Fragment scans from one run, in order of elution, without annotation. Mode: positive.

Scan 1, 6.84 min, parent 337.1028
337.1039 / 999
335.2600 / 254
322.0587 / 114
321.9344 / 141
314.9308 / 109
314.0398 / 136
311.9083 / 173
308.9130 / 150
299.9221 / 200
294.9131 / 227
287.2220 / 159
286.9357 / 109
269.9272 / 141
159.0364 / 127

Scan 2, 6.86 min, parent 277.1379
277.1363 / 999
269.3150 / 62
253.0065 / 71
234.9545 / 118
216.9601 / 44
206.9230 / 45
204.9163 / 42
194.9037 / 42
177.0062 / 91
156.0367 / 180
149.0137 / 166
147.0312 / 39
131.0007 / 127
107.0840 / 45

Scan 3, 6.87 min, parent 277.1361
277.1380 / 999
275.2738 / 55
266.0718 / 43
252.9652 / 85
252.1110 / 39
248.0193 / 43
229.9915 / 50
212.9229 / 50
196.1126 / 77
167.0206 / 63
165.0341 / 43
156.0357 / 162
143.9400 / 49
99.9846 / 60

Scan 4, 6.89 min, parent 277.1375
277.1382 / 999
253.9583 / 84
252.9666 / 87
239.9224 / 96
234.9552 / 138
216.9416 / 99
198.9637 / 105
173.0579 / 105
156.0356 / 235
130.9938 / 126
123.0213 / 108
117.0183 / 114
99.9842 / 135
88.9856 / 96

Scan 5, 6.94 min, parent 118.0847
118.0850 / 999
108.0190 / 108

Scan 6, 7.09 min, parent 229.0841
229.0829 / 999
218.0950 / 48
213.0514 / 196
201.0496 / 50
199.0337 / 34
188.0361 / 39
187.0435 / 61
186.9691 / 40
184.0602 / 52
176.0386 / 41
175.0380 / 380
168.0914 / 39
159.0449 / 39
147.0460 / 52

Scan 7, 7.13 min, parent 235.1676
235.1663 / 999
229.9965 / 104
229.9409 / 149
222.1382 / 131
219.1653 / 99
211.9692 / 194
206.9486 / 81
179.1085 / 194
169.9859 / 77
169.8343 / 99
134.0984 / 122
117.9956 / 86
81.0638 / 131

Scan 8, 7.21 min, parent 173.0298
169.9921 / 86
150.9977 / 46
150.0148 / 999
132.0002 / 125
131.9313 / 136
130.0376 / 111
122.0174 / 153
112.0825 / 64
102.9498 / 64

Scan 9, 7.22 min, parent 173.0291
173.0300 / 77
169.1003 / 122
168.0279 / 153
157.0124 / 77
150.0139 / 999
149.9376 / 101
132.0024 / 240
131.9820 / 73
131.9286 / 63
126.9597 / 122
125.0352 / 42
122.0204 / 87
117.9534 / 77
84.9600 / 66

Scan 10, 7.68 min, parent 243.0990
239.9277 / 317
221.9273 / 260
218.9981 / 162
213.0550 / 106
203.1409 / 187
193.9475 / 284
190.0538 / 260
189.0530 / 999
184.1567 / 244
183.0727 / 130
182.9348 / 276
172.9616 / 219
131.0475 / 292

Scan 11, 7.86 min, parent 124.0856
124.0857 / 999
118.0313 / 39
116.9711 / 57
102.9695 / 87
84.9586 / 136

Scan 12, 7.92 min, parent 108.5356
98.0099 / 666
96.0076 / 999
95.0097 / 190
87.0032 / 321

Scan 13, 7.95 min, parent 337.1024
337.1039 / 999
331.9207 / 108
330.9221 / 154
327.9379 / 123
323.3867 / 115
316.1047 / 138
315.9512 / 131
312.9283 / 146
257.9313 / 104
250.9357 / 104
229.0845 / 108
228.2335 / 135
223.0600 / 154
162.0090 / 100

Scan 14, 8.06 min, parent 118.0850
118.0854 / 999
117.9712 / 50
117.0741 / 78
116.9697 / 132

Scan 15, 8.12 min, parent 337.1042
312.9283 / 999
310.9178 / 999
308.9024 / 543
294.9047 / 847
293.8621 / 608
286.9022 / 500
270.8839 / 760
264.0624 / 500
264.0146 / 890
250.0413 / 847
241.9556 / 782
217.9736 / 695
215.0204 / 565
151.1024 / 543

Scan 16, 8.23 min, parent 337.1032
337.1021 / 999
327.3999 / 92
318.2906 / 123
315.2289 / 119
312.9320 / 154
312.8985 / 92
308.8950 / 181
306.6705 / 96
290.8953 / 161
276.9193 / 96
247.0861 / 92
203.0908 / 115
151.1024 / 115
124.9526 / 85

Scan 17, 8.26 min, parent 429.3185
429.3171 / 999
413.8773 / 63
409.4149 / 65
399.4435 / 69
389.1803 / 56
385.0779 / 96
370.8751 / 83
367.3620 / 83
344.3556 / 74
341.0645 / 105
309.8722 / 56
253.9037 / 60
232.9297 / 60
158.9611 / 56

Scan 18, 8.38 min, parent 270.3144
270.3113 / 999
266.1032 / 80
237.1560 / 80
235.0051 / 54
233.1358 / 63
233.0508 / 88
223.9607 / 68
218.0159 / 77
216.9258 / 86
212.9217 / 51
212.0515 / 51
91.0322 / 94
84.9601 / 68

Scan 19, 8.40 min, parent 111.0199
111.0203 / 264
106.0128 / 401
105.0135 / 480
97.0088 / 999
96.0073 / 793
88.0228 / 245
88.0015 / 215
87.0037 / 930

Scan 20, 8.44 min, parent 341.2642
341.2641 / 999
337.8781 / 70
332.3782 / 96
323.3823 / 78
311.8813 / 83
309.0553 / 70
269.9142 / 85
265.0586 / 60
246.9547 / 65
239.9139 / 109
189.1235 / 83
177.0186 / 85
131.0661 / 60
111.0881 / 60

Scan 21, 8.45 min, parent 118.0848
118.0850 / 999
79.9712 / 68
76.9273 / 68

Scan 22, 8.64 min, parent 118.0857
118.0853 / 999
76.9255 / 69

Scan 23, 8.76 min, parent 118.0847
118.0851 / 999
117.9749 / 57
117.9552 / 65
117.0658 / 60
116.9734 / 135

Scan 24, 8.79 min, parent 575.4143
575.4135 / 999
572.4628 / 40
549.4579 / 28
535.3693 / 30
522.0597 / 28
476.8287 / 35
465.8548 / 28
440.7793 / 34
420.3776 / 28
416.3131 / 27
391.7853 / 30
345.2422 / 29
307.7583 / 30
230.9294 / 27

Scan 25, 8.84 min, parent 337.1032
337.0992 / 999
313.1920 / 116
297.9003 / 158
296.1693 / 242
295.2274 / 121
290.9023 / 163
283.8966 / 153
269.9269 / 121
260.3258 / 158
250.9411 / 125
246.9881 / 172
237.9294 / 149
223.1021 / 153
214.0466 / 158

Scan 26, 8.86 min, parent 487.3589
487.3591 / 999
485.8364 / 56
485.8035 / 56
457.0096 / 53
455.9673 / 58
455.3749 / 68
446.8672 / 51
446.3322 / 51
434.7901 / 50
430.8459 / 70
364.8024 / 99
361.3710 / 53
336.8846 / 56
316.8639 / 51

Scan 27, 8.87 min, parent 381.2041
381.2011 / 999
361.1004 / 49
355.8768 / 86
353.2006 / 73
340.1581 / 53
339.1628 / 58
328.3692 / 94
325.1409 / 157
319.1939 / 53
313.1476 / 122
311.1210 / 49
269.0772 / 69
250.9224 / 51
199.0744 / 58

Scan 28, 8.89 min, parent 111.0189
111.0202 / 339
106.0127 / 216
100.0135 / 166
97.0079 / 999
88.9948 / 166
88.0235 / 376
88.0050 / 240
87.0027 / 444
84.9939 / 197
77.9992 / 259

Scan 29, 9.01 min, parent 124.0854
124.0860 / 999
120.9773 / 34
107.0280 / 99
100.9400 / 45
84.9586 / 62
84.0565 / 57

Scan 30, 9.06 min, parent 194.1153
194.1149 / 999
184.0506 / 129
174.8925 / 82
171.0100 / 99
170.9611 / 112
170.0392 / 95
167.9933 / 82
161.0331 / 88
148.0828 / 95
141.0598 / 65
137.8736 / 143
135.0434 / 224
89.0589 / 109

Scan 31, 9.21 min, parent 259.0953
259.0934 / 999
252.9503 / 391
244.0659 / 124
234.9360 / 247
230.0781 / 93
229.0518 / 251
217.0452 / 185
216.9325 / 148
205.0500 / 93
193.0458 / 130
189.0518 / 189
177.0572 / 93
161.0550 / 96
102.9765 / 96

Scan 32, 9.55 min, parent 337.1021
337.1008 / 999
333.0089 / 138
329.3770 / 117
312.1082 / 186
308.9153 / 303
294.9988 / 95
294.9185 / 99
285.0174 / 121
276.9073 / 108
270.8826 / 117
214.9201 / 104
169.0186 / 138
163.0019 / 138
119.0849 / 147

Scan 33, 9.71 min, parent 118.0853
118.0850 / 999
117.9574 / 57
117.9416 / 33
117.0690 / 94
116.9752 / 109

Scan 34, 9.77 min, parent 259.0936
259.0928 / 999
254.9641 / 116
252.9490 / 186
244.0746 / 68
238.9175 / 79
234.9378 / 107
229.0475 / 178
217.0956 / 68
215.0326 / 102
189.0575 / 150
172.0503 / 87
141.9835 / 65
132.0486 / 65
129.0726 / 79

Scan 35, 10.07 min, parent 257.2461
252.9447 / 999
234.9428 / 333
229.8849 / 371
217.0523 / 551
206.0555 / 397
199.1707 / 320
189.0508 / 384
158.9252 / 320
138.1381 / 448
129.0523 / 410
117.0689 / 371
97.0999 / 371
89.0577 / 346
85.0909 / 371

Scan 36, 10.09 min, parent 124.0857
124.0850 / 999
116.9710 / 41
84.9608 / 58
82.0723 / 21

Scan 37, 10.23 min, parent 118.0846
118.0840 / 999
96.9939 / 53

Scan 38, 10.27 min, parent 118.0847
118.0846 / 999
112.9500 / 27
103.8746 / 61
97.9442 / 30
94.9446 / 37

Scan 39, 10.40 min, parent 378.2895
378.2912 / 999
365.2836 / 53
360.2572 / 57
359.2466 / 151
341.3652 / 64
341.3047 / 149
341.2348 / 105
337.8404 / 59
268.9372 / 52
267.2679 / 75
245.1601 / 105
245.0980 / 68
223.0492 / 132
149.0119 / 158

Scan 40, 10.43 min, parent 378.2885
378.2884 / 999
362.8169 / 79
360.3846 / 85
359.3145 / 147
359.2436 / 87
341.6679 / 87
341.3107 / 128
333.8648 / 87
314.0086 / 76
267.2795 / 76
235.0465 / 74
223.0480 / 115
203.1649 / 76
190.9438 / 104

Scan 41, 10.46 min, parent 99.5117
97.0265 / 421
97.0088 / 999
96.9922 / 562
88.0229 / 515
78.9978 / 406

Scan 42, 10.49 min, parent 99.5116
99.5125 / 999
98.0081 / 485
97.0082 / 849

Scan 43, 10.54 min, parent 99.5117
99.5113 / 999
97.0273 / 351
97.0067 / 520
90.5043 / 209

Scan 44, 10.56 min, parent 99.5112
99.5096 / 643
97.0095 / 452
88.0238 / 191
88.0026 / 999

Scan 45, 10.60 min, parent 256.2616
256.2596 / 999
252.9451 / 218
244.9032 / 100
238.2488 / 64
234.9330 / 57
233.8956 / 218
229.0445 / 75
225.1237 / 100
215.8973 / 64
214.9137 / 75
211.0738 / 75
203.9426 / 61
201.0531 / 64
156.9879 / 61

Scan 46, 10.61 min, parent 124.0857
124.0851 / 999
116.9700 / 25
115.9646 / 21
109.0318 / 30
102.9690 / 22
97.0723 / 10
84.9565 / 16

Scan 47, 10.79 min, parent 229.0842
229.0831 / 999
202.0887 / 59
200.9719 / 71
188.1187 / 77
187.0053 / 80
186.9843 / 74
186.9668 / 74
175.0339 / 110
171.0896 / 59
159.0459 / 139
153.0626 / 71
149.0700 / 74
148.0846 / 59
129.9671 / 62

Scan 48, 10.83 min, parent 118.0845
118.0848 / 999
113.0233 / 25
106.0218 / 65
96.9914 / 46
94.9415 / 32
76.9325 / 70

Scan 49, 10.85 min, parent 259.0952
259.0922 / 999
252.9506 / 117
230.8795 / 85
228.0442 / 129
227.0788 / 93
217.0558 / 97
199.0765 / 109
195.9542 / 89
176.1323 / 113
174.0305 / 113
158.8917 / 138
131.0515 / 105
115.9626 / 97
97.0629 / 101

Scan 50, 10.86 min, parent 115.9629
115.9646 / 999
74.9259 / 231

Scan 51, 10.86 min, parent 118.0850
118.0847 / 999
114.0153 / 43

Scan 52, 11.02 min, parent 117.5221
115.9629 / 666
112.9471 / 999

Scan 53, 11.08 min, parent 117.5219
94.9423 / 999
76.9314 / 558

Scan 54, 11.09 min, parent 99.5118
97.0273 / 236
97.0102 / 999
89.0561 / 151
88.0045 / 236

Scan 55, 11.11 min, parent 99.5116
97.0303 / 223
97.0099 / 999
96.0100 / 340
88.0232 / 340

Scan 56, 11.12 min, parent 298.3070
298.3087 / 999
280.2276 / 51
256.9108 / 55
233.9100 / 47
233.8882 / 44
215.8964 / 60
212.9176 / 44
192.8699 / 42
184.8872 / 122
166.0143 / 51
161.0155 / 44
156.8903 / 53
133.0656 / 44
85.1028 / 82

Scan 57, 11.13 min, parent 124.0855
124.0858 / 999
115.9653 / 26

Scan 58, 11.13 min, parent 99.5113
97.0252 / 416
97.0074 / 999
96.9581 / 117
96.9271 / 183
88.0043 / 291

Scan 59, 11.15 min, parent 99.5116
97.0084 / 999
88.0235 / 449
87.9976 / 107

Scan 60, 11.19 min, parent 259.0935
259.0970 / 999
252.9437 / 163
234.9077 / 104
229.0493 / 119
218.1044 / 108
217.0511 / 156
210.9152 / 108
201.1224 / 104
192.9779 / 100
171.0788 / 152
140.9984 / 100
136.9692 / 130
134.0320 / 97
117.9584 / 123

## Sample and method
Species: Citrus sinensis
Instrument: maXis 4G
Study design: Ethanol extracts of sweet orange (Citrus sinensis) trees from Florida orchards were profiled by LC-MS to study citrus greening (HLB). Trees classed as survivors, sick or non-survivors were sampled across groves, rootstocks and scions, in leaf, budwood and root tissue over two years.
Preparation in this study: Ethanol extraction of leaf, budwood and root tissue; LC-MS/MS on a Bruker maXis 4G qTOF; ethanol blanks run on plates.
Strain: Parson Brown scion
Disease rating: 3
Material: Budwood
Setting: orchard grove
Health: Sick
Genotype: rootstock Sour Orange
Extract: ethanol
Title: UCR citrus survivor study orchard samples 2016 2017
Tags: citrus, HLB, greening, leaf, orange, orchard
